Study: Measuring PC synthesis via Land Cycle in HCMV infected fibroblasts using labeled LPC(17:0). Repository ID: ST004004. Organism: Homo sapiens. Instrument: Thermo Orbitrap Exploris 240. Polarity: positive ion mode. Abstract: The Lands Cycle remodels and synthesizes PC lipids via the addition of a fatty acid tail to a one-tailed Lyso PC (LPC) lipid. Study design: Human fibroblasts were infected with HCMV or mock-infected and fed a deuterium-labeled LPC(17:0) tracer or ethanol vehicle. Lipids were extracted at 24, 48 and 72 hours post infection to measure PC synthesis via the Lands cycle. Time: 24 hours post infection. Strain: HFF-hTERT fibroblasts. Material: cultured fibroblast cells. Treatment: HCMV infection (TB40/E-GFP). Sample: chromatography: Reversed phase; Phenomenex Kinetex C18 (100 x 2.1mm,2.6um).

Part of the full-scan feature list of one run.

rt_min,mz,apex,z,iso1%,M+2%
7.19,413.266,2.5e5,-,-,-
7.19,394.347,2.4e5,-,-,-
7.19,860.539,2.0e5,-,-,-
7.20,837.616,5.9e5,1,71,-
7.20,914.580,4.8e5,-,-,-
7.20,632.569,3.4e5,-,-,-
7.22,1335.851,3.9e5,-,-,-
7.23,913.577,9.1e5,-,-,-
7.23,817.724,7.6e5,-,-,-
7.23,812.518,6.3e5,-,-,-
7.23,745.603,3.8e5,-,-,-
7.23,1357.833,3.5e5,1,111,-
7.24,563.503,5.5e5,-,-,-
7.24,694.565,3.8e5,-,-,-
7.24,854.568,2.8e5,-,-,-
7.24,395.226,2.2e5,-,-,-
7.25,540.535,4.3e5,-,-,-
7.26,554.550,7.4e5,-,-,-
7.26,830.567,7.0e5,-,-,-
7.26,1080.741,4.5e5,-,-,-
7.26,841.573,3.8e5,-,-,-
7.27,1492.127,8.9e5,1,73,-
7.27,962.677,8.6e5,1,59,-
7.27,967.632,6.6e5,1,54,-
7.27,1497.162,4.7e5,-,-,-
7.27,730.574,4.3e5,-,-,-
7.27,624.236,3.0e5,-,-,-
7.27,767.571,2.9e5,-,-,-
7.28,842.576,3.6e5,-,-,-
7.28,879.596,2.8e5,-,-,-
7.28,891.681,2.3e5,-,-,-
7.29,939.823,5.4e5,1,79,-
7.29,520.363,3.1e5,-,-,-
7.29,235.169,2.5e5,-,-,-
7.30,896.622,5.9e5,1,60,-
7.30,619.566,4.3e5,-,-,-
7.31,674.512,6.7e5,-,-,-
7.31,1273.811,3.2e5,-,-,-
7.31,441.225,3.1e5,-,-,-
7.32,834.524,5.2e5,-,-,-
